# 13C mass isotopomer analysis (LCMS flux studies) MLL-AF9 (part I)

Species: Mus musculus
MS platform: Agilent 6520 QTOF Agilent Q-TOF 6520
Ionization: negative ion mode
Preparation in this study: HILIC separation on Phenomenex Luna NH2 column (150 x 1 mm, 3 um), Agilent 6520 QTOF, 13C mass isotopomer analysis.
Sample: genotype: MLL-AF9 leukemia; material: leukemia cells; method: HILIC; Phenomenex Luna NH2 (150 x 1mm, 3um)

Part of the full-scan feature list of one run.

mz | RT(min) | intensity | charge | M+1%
504.309 | 2.83 | 1.6e3 | - | -
274.052 | 2.83 | 1.5e3 | - | -
813.542 | 2.83 | 1.5e3 | - | -
321.174 | 2.83 | 1.4e3 | - | -
184.016 | 2.83 | 1.2e3 | - | -
675.495 | 2.85 | 2.5e3 | - | -
808.547 | 2.85 | 2.1e3 | - | -
536.251 | 2.85 | 1.6e3 | - | -
261.056 | 2.85 | 1.5e3 | - | -
337.189 | 2.85 | 1.2e3 | - | -
534.237 | 2.85 | 1.2e3 | - | -
805.505 | 2.87 | 2.0e3 | - | -
666.596 | 2.87 | 1.8e3 | 1 | 53
877.615 | 2.87 | 1.5e3 | - | -
836.583 | 2.87 | 1.5e3 | - | -
121.029 | 2.87 | 1.4e3 | - | -
495.250 | 2.87 | 1.2e3 | - | -
790.544 | 2.87 | 1.1e3 | - | -
237.115 | 2.88 | 2.6e3 | - | -
279.231 | 2.88 | 2.6e3 | - | -
371.278 | 2.88 | 1.6e3 | - | -
323.170 | 2.88 | 1.6e3 | - | -
275.167 | 2.88 | 1.6e3 | - | -
249.974 | 2.88 | 1.5e3 | - | -
536.243 | 2.88 | 1.5e3 | - | -
760.513 | 2.88 | 1.3e3 | - | -
435.323 | 2.90 | 3.0e3 | - | -
717.473 | 2.90 | 2.9e3 | 1 | 46
604.461 | 2.90 | 2.8e3 | 1 | 55
917.601 | 2.90 | 2.7e3 | 1 | 43
510.235 | 2.90 | 2.7e3 | 1 | 32
490.334 | 2.90 | 2.3e3 | 1 | 34
345.093 | 2.90 | 1.8e3 | - | -
283.051 | 2.90 | 1.7e3 | - | -
631.501 | 2.90 | 1.3e3 | - | -
323.165 | 2.90 | 1.3e3 | - | -
459.361 | 2.90 | 1.1e3 | - | -
283.048 | 2.92 | 2.2e3 | - | -
445.131 | 2.92 | 2.0e3 | - | -
341.267 | 2.92 | 1.5e3 | - | -
711.474 | 2.92 | 1.3e3 | - | -
465.148 | 2.93 | 3.5e3 | - | -
196.037 | 2.93 | 3.4e3 | - | -
961.628 | 2.93 | 2.2e3 | 1 | 53
834.585 | 2.93 | 1.6e3 | - | -
506.325 | 2.93 | 1.5e3 | - | -
140.011 | 2.93 | 1.4e3 | - | -
554.243 | 2.93 | 1.4e3 | - | -
516.336 | 2.93 | 1.3e3 | - | -
258.064 | 2.93 | 1.3e3 | - | -
210.932 | 2.93 | 1.3e3 | - | -
331.100 | 2.93 | 1.2e3 | - | -
540.265 | 2.95 | 3.5e3 | - | -
223.100 | 2.95 | 3.4e3 | - | -
539.265 | 2.95 | 3.0e3 | - | -
522.280 | 2.95 | 2.4e3 | - | -
244.065 | 2.95 | 1.7e3 | - | -
933.593 | 2.95 | 1.5e3 | 1 | 51
401.048 | 2.95 | 1.1e3 | - | -
465.156 | 2.97 | 4.0e3 | - | -
945.631 | 2.97 | 1.5e3 | - | -
792.560 | 2.97 | 1.4e3 | - | -
534.353 | 2.97 | 1.3e3 | - | -
378.233 | 2.97 | 1.2e3 | - | -
280.041 | 2.98 | 3.3e3 | - | -
844.603 | 2.98 | 2.1e3 | - | -
563.371 | 2.98 | 2.0e3 | - | -
474.378 | 2.98 | 1.4e3 | - | -
309.163 | 2.98 | 1.3e3 | - | -
738.490 | 2.98 | 1.2e3 | 1 | 71
730.514 | 3.00 | 3.4e3 | - | -
618.476 | 3.00 | 3.1e3 | - | -
619.460 | 3.00 | 1.4e3 | - | -
877.607 | 3.00 | 1.3e3 | - | -
424.249 | 3.00 | 1.2e3 | - | -
871.550 | 3.00 | 1.1e3 | 1 | 71
565.360 | 3.02 | 1.5e3 | - | -
355.284 | 3.02 | 1.5e3 | - | -
845.542 | 3.03 | 3.6e3 | - | -
732.517 | 3.03 | 2.2e3 | - | -
710.484 | 3.03 | 1.6e3 | - | -
261.056 | 3.03 | 1.4e3 | - | -
499.361 | 3.05 | 3.6e3 | 1 | 35
768.545 | 3.05 | 2.4e3 | - | -
731.511 | 3.05 | 2.0e3 | - | -
325.301 | 3.05 | 1.5e3 | - | -
405.276 | 3.05 | 1.5e3 | - | -
564.353 | 3.07 | 1.9e3 | - | -
331.262 | 3.07 | 1.6e3 | - | -
783.530 | 3.07 | 1.1e3 | - | -
358.240 | 3.08 | 3.8e3 | - | -
365.244 | 3.08 | 1.9e3 | - | -
485.344 | 3.08 | 1.7e3 | - | -
763.506 | 3.08 | 1.4e3 | - | -
392.285 | 3.08 | 1.3e3 | - | -
588.463 | 3.08 | 1.1e3 | 1 | 55
733.548 | 3.10 | 1.8e3 | - | -
283.110 | 3.10 | 1.8e3 | - | -
711.496 | 3.10 | 1.7e3 | - | -
390.297 | 3.10 | 1.3e3 | - | -
521.323 | 3.12 | 3.6e3 | - | -
709.505 | 3.12 | 3.6e3 | - | -
389.299 | 3.12 | 2.8e3 | - | -
370.280 | 3.12 | 2.2e3 | - | -
328.233 | 3.12 | 2.0e3 | - | -
710.493 | 3.12 | 2.0e3 | - | -
703.534 | 3.12 | 1.7e3 | - | -
508.329 | 3.12 | 1.6e3 | - | -
523.323 | 3.12 | 1.5e3 | - | -
834.560 | 3.12 | 1.3e3 | - | -
390.290 | 3.12 | 1.2e3 | - | -
734.537 | 3.12 | 1.2e3 | - | -
544.374 | 3.12 | 1.2e3 | - | -
195.068 | 3.13 | 4.3e3 | - | -
305.245 | 3.13 | 2.8e3 | - | -
406.253 | 3.13 | 2.0e3 | - | -
369.298 | 3.13 | 1.8e3 | - | -
471.332 | 3.13 | 1.7e3 | - | -
408.249 | 3.13 | 1.3e3 | - | -
281.135 | 3.13 | 1.3e3 | - | -
329.094 | 3.13 | 1.2e3 | - | -
756.522 | 3.15 | 2.7e3 | 1 | 65
397.328 | 3.15 | 1.8e3 | - | -
838.559 | 3.15 | 1.6e3 | - | -
407.349 | 3.15 | 1.5e3 | - | -
518.355 | 3.15 | 1.3e3 | - | -
509.320 | 3.15 | 1.3e3 | - | -
230.985 | 3.15 | 1.2e3 | - | -
299.257 | 3.17 | 3.6e3 | - | -
309.278 | 3.17 | 3.0e3 | 1 | 26
507.311 | 3.17 | 2.5e3 | - | -
457.316 | 3.17 | 2.4e3 | - | -
433.308 | 3.17 | 1.4e3 | - | -
703.539 | 3.17 | 1.3e3 | - | -
339.320 | 3.17 | 1.2e3 | - | -
780.554 | 3.18 | 1.5e3 | - | -
339.206 | 3.18 | 1.2e3 | - | -
365.256 | 3.20 | 2.5e3 | 1 | 36
399.309 | 3.20 | 1.8e3 | 1 | 41
329.091 | 3.20 | 1.3e3 | - | -
363.326 | 3.22 | 4.5e3 | 1 | 34
256.059 | 3.22 | 3.1e3 | - | -
401.322 | 3.22 | 2.0e3 | - | -
754.544 | 3.22 | 1.7e3 | - | -
525.146 | 3.22 | 1.3e3 | - | -
359.114 | 3.22 | 1.2e3 | - | -
824.574 | 3.23 | 4.1e3 | 1 | 46
383.349 | 3.23 | 2.6e3 | - | -
443.308 | 3.23 | 1.9e3 | - | -
512.333 | 3.23 | 1.8e3 | - | -
711.506 | 3.23 | 1.8e3 | - | -
693.470 | 3.23 | 1.5e3 | 1 | 56
337.308 | 3.23 | 1.2e3 | - | -
794.537 | 3.25 | 2.6e3 | - | -
181.057 | 3.25 | 2.4e3 | - | -
271.227 | 3.25 | 2.4e3 | - | -
479.280 | 3.25 | 2.2e3 | - | -
321.233 | 3.25 | 2.0e3 | - | -
419.325 | 3.25 | 1.6e3 | - | -
778.539 | 3.25 | 1.2e3 | - | -
717.476 | 3.27 | 2.3e3 | - | -
466.159 | 3.27 | 1.7e3 | - | -
838.547 | 3.27 | 1.6e3 | - | -
267.231 | 3.27 | 1.5e3 | - | -
797.538 | 3.28 | 4.4e3 | - | -
380.254 | 3.28 | 2.2e3 | - | -
289.064 | 3.28 | 1.8e3 | - | -
465.326 | 3.28 | 1.6e3 | - | -
280.048 | 3.28 | 1.5e3 | - | -
691.456 | 3.28 | 1.3e3 | - | -
386.272 | 3.28 | 1.2e3 | - | -
743.494 | 3.30 | 2.3e3 | - | -
467.313 | 3.30 | 2.1e3 | - | -
134.047 | 3.30 | 2.0e3 | - | -
481.298 | 3.30 | 1.6e3 | - | -
778.555 | 3.30 | 1.4e3 | - | -
352.223 | 3.30 | 1.3e3 | - | -
735.523 | 3.32 | 3.6e3 | - | -
465.261 | 3.32 | 2.1e3 | - | -
429.287 | 3.32 | 1.4e3 | - | -
359.120 | 3.32 | 1.2e3 | - | -
259.245 | 3.33 | 1.9e3 | - | -
121.030 | 3.35 | 1.7e3 | - | -
730.530 | 3.35 | 1.7e3 | - | -
836.580 | 3.35 | 1.6e3 | - | -
258.241 | 3.35 | 1.3e3 | - | -
261.251 | 3.35 | 1.2e3 | - | -
279.158 | 3.37 | 3.1e3 | 1 | 28
239.128 | 3.37 | 2.3e3 | - | -
780.545 | 3.37 | 1.8e3 | - | -
744.513 | 3.37 | 1.4e3 | - | -
368.247 | 3.37 | 1.4e3 | - | -
710.505 | 3.37 | 1.4e3 | - | -
798.537 | 3.38 | 3.1e3 | - | -
794.551 | 3.38 | 1.9e3 | - | -
220.040 | 3.38 | 1.8e3 | - | -
820.578 | 3.38 | 1.7e3 | - | -
466.121 | 3.38 | 1.6e3 | - | -
792.553 | 3.38 | 1.4e3 | - | -
776.549 | 3.38 | 1.2e3 | - | -
